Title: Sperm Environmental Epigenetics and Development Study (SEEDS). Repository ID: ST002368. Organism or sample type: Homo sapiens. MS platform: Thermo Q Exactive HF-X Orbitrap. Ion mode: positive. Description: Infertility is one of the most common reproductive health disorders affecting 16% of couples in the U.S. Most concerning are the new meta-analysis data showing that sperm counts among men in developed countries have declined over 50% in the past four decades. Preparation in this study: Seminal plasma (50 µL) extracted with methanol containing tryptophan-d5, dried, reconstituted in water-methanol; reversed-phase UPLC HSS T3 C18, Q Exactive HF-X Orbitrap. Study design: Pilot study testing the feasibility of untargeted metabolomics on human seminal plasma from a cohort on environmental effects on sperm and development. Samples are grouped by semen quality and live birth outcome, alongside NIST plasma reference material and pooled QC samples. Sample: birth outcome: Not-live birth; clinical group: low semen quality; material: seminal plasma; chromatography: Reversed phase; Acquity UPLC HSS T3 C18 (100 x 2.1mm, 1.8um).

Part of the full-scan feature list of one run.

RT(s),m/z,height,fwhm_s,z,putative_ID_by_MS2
83,235.0609,4.3e8,6,1,
83,177.0579,2.0e8,6,1,C7H13O3S+
83,159.0473,1.1e8,6,1,C7H11O2S+
83,135.0108,8.2e7,5,1,C4H7O3S+
83,335.0975,5.5e7,3,-,
83,269.1607,3.5e7,5,1,
84,130.0500,3.9e8,6,1,
85,308.1458,9.2e7,6,2,
85,152.0320,6.2e7,8,1,
85,84.0445,4.3e7,13,1,
86,130.0501,2.7e8,3,1,
88,104.1072,7.0e7,7,-,
89,260.1969,5.9e7,3,-,C12H26N3O3+
89,266.6399,3.4e7,4,-,
90,310.1396,2.5e9,5,1,C14H20N3O5+
90,104.1070,7.0e7,13,-,
90,293.1131,3.9e7,5,1,C14H17N2O5+
90,332.1216,3.9e7,5,-,
90,217.1183,3.4e7,17,1,H-thr-pro-oh; C9H16N2O4 [M+H]+
90,152.0764,2.9e7,4,-,
91,259.1036,8.5e7,4,-,Acadesine; C9H14N4O5 [M+H]+
92,91.0543,2.4e8,4,1,
92,137.0791,1.6e8,5,1,
92,95.0492,1.6e8,5,1,
92,121.0649,7.8e7,5,1,
94,136.0759,2.2e9,6,1,C8H10NO+
94,165.0547,1.9e9,6,1,
94,119.0493,4.8e8,6,1,
94,147.0441,4.4e8,4,1,C9H7O2+
94,182.0765,7.4e7,6,1,
94,184.0854,6.2e7,6,1,
94,137.0598,4.4e7,7,1,
94,184.0878,3.9e7,6,1,
94,183.0785,3.3e7,9,1,
94,118.0652,2.9e7,7,-,C8H8N+
94,107.0491,2.8e7,4,1,
94,103.0543,2.7e7,6,-,
94,182.0850,4.6e7,6,-,
94,182.0876,4.2e7,4,-,
94,729.3280,3.4e7,7,1,
